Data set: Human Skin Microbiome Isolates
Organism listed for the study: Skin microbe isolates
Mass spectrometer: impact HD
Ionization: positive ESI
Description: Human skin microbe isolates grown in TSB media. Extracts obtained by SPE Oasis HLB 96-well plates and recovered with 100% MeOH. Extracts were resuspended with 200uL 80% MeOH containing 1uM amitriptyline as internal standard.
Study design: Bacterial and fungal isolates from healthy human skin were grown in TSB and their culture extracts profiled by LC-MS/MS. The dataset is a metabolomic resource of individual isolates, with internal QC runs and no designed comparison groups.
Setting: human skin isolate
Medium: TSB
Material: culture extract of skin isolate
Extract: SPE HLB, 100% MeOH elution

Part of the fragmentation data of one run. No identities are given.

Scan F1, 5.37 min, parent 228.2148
88.042 17
100.045 4
102.059 19
116.079 7
148.066 8
228.214 100

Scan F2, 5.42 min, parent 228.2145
74.023 5
88.043 19
98.943 6
102.059 16
116.078 10
181.071 7
228.215 100

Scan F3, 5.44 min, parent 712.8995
86.063 26
129.074 15
160.018 8
161.068 8
173.105 6
176.015 14
187.121 10
189.066 14
194.983 100
199.161 18
201.102 12
203.066 9
227.161 7
229.099 30
231.062 95
232.066 8
233.055 10
243.133 10
247.057 19
275.189 8
284.147 9
286.130 12
300.142 13
302.104 32
342.194 10
399.123 9
415.255 6
417.136 41
418.143 7
433.132 9
512.213 10
523.468 41
524.477 7
530.227 13
545.460 7
664.405 7

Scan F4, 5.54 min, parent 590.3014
130.979 2
164.106 2
244.069 4
311.282 100
312.286 36
313.295 4
510.344 7
511.340 2
547.288 3

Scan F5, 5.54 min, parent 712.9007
86.063 16
129.073 9
148.986 6
159.071 6
161.068 5
187.052 5
187.122 9
194.983 100
199.159 8
201.105 17
203.064 5
213.053 5
227.157 5
229.101 13
231.062 58
232.063 9
258.093 14
274.108 7
284.146 13
286.129 13
300.140 11
302.103 28
303.110 7
343.195 7
357.202 6
385.209 5
399.128 24
417.137 33
418.138 7
433.132 5
502.227 9
523.472 29
524.469 7
530.223 12
545.454 11

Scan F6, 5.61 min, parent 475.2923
147.092 4
174.994 2
251.031 100
252.034 16
253.035 3
307.097 94
308.102 13
309.101 3
363.162 70
364.167 15
473.339 9

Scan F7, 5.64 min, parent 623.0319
125.964 4
269.922 6
287.935 4
289.931 8
290.913 5
291.927 4
292.911 4
309.942 4
329.948 6
331.943 16
333.938 5
349.955 4
351.949 10
353.945 4
373.956 5
393.963 29
395.960 4
411.973 4
413.969 17
415.966 17
455.983 22
457.978 7
475.990 27
477.985 43
478.983 5
540.003 100
541.005 9
558.015 35
623.031 82

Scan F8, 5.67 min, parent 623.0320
125.964 4
269.921 4
287.933 5
289.929 6
290.914 4
291.926 4
331.943 14
333.940 4
351.950 8
353.947 4
373.955 4
393.963 22
395.960 4
413.970 14
415.966 13
455.981 20
457.978 6
475.989 21
477.984 39
540.004 100
541.006 8
558.014 33
623.032 88

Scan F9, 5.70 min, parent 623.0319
125.963 4
269.921 4
287.935 5
289.930 7
290.914 5
291.926 4
329.947 5
331.943 13
333.938 4
349.955 4
351.950 9
353.945 5
393.962 20
395.959 4
413.970 14
415.966 15
455.982 20
457.978 7
475.989 22
477.985 36
540.003 100
541.006 8
558.015 32
623.031 81

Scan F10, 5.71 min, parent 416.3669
70.028 5
88.042 4
114.063 9
132.075 81
133.078 6
150.087 5
251.030 3
283.256 2
307.100 2
311.283 100
312.287 18
313.287 5
416.363 16

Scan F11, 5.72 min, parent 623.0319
125.964 4
269.921 5
274.919 3
287.935 5
289.930 8
290.914 4
291.927 5
309.940 3
311.936 4
329.946 5
331.943 12
333.939 3
349.956 4
351.951 10
352.934 4
353.946 4
373.956 3
393.962 24
395.962 4
413.970 15
415.966 13
455.983 21
457.979 6
475.989 21
477.986 35
540.004 100
541.007 9
558.015 31
623.032 73

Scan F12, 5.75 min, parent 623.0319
125.964 4
269.924 5
287.934 5
289.929 7
290.915 5
291.926 4
329.946 4
331.943 14
351.950 10
353.947 4
373.956 4
393.962 25
395.958 3
413.970 15
415.966 15
455.982 20
457.978 8
475.988 21
477.986 41
540.003 100
541.006 11
558.015 33
623.032 85

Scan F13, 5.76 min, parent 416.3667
88.042 5
95.055 3
114.062 7
132.074 85
133.080 7
150.088 11
307.103 4
311.284 100
312.288 27
416.366 14

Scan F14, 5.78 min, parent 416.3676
88.043 11
114.062 12
129.073 4
132.074 65
133.080 6
150.089 10
251.025 5
307.095 6
311.282 100
312.286 31
313.289 5
416.363 21

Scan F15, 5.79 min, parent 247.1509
70.030 6
83.030 6
98.029 14
103.024 6
107.028 7
120.052 22
124.059 100
125.042 8
148.061 18
153.041 6
154.048 23
165.090 14

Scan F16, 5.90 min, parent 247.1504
98.027 7
120.053 28
124.058 100
148.062 30
153.038 5
154.049 21
165.095 7
172.086 7

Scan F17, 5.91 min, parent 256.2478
88.043 10
100.045 2
102.060 12
116.080 4
130.976 3
158.130 2
256.247 100

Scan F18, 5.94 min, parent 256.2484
88.044 16
102.061 19
153.529 5
256.247 100

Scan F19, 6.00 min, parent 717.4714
95.053 2
194.982 100
519.260 2
523.470 18
524.474 4
525.474 5
545.451 5
549.490 4
717.467 11

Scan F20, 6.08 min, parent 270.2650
88.042 5
102.061 14
270.264 100

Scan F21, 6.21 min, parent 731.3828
194.982 7
195.064 2
211.059 2
212.062 1
463.228 1
505.268 1
520.302 6
521.303 2
675.322 5
676.319 2
677.325 2
714.382 7
715.383 4
731.382 100

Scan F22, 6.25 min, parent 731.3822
194.982 14
211.060 4
520.292 7
521.285 2
675.310 4
676.325 2
714.382 3
715.382 6
731.383 100

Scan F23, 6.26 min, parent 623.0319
125.964 5
269.922 5
287.933 5
289.931 9
290.915 4
291.926 4
311.937 4
329.948 5
331.943 12
333.940 4
349.955 4
351.950 10
353.948 5
373.955 4
391.967 4
393.963 22
395.961 5
411.974 4
413.970 17
415.965 13
455.982 19
457.980 7
475.990 24
477.986 40
478.983 4
540.004 100
541.005 9
558.015 29
623.032 80

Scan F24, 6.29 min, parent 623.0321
125.964 5
269.923 6
287.933 6
289.930 9
290.914 5
291.926 4
309.940 4
311.935 4
329.947 4
331.943 14
333.940 4
349.954 3
351.949 10
352.936 3
353.945 5
373.956 6
391.966 3
393.963 24
395.959 4
413.970 18
415.965 13
455.982 21
457.978 7
475.991 23
477.984 40
478.984 4
540.004 100
541.005 9
558.015 34
559.017 4
623.031 79

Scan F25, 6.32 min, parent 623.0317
125.964 4
269.922 5
287.933 4
289.930 9
290.915 5
291.926 4
309.940 3
311.935 3
329.948 5
331.943 15
333.938 4
349.953 4
351.952 9
353.946 5
373.957 5
391.967 4
393.963 25
395.960 5
413.970 16
415.966 14
455.983 20
457.979 6
475.990 24
477.985 43
478.980 4
540.003 100
541.007 8
558.015 32
559.020 4
623.031 81

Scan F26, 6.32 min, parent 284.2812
74.024 2
79.021 1
83.053 2
85.069 1
88.043 10
97.032 1
100.044 2
102.060 8
114.063 1
116.077 2
130.094 2
158.128 1
172.148 1
200.179 1
228.213 1
284.281 100

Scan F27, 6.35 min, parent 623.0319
125.964 4
245.923 4
269.923 5
287.932 4
289.930 8
290.913 5
291.925 4
311.937 4
329.947 5
331.943 14
333.939 4
349.955 4
351.950 10
353.948 5
373.956 4
391.968 4
393.963 26
395.960 4
411.975 3
413.971 15
415.966 14
455.981 22
457.979 7
475.989 26
477.985 37
478.985 3
540.004 100
541.006 9
558.015 31
559.017 4
623.032 77

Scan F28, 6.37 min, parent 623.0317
125.964 4
269.921 5
287.934 5
289.930 8
290.913 5
291.926 5
309.938 3
311.936 4
329.947 5
331.943 13
333.941 4
349.955 3
351.951 11
352.934 3
353.947 5
373.956 4
391.968 4
393.964 25
395.958 5
413.970 17
415.966 14
455.981 22
457.977 8
475.989 26
477.985 38
478.982 4
540.004 100
541.006 9
558.015 36
623.032 78

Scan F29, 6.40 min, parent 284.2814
83.051 5
88.042 11
97.034 4
102.060 12
111.087 4
114.062 5
130.096 4
144.112 4
172.146 5
284.281 100

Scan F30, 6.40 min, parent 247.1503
98.029 4
107.030 5
120.054 12
124.058 100
125.062 4
148.060 21
154.049 13
165.089 9
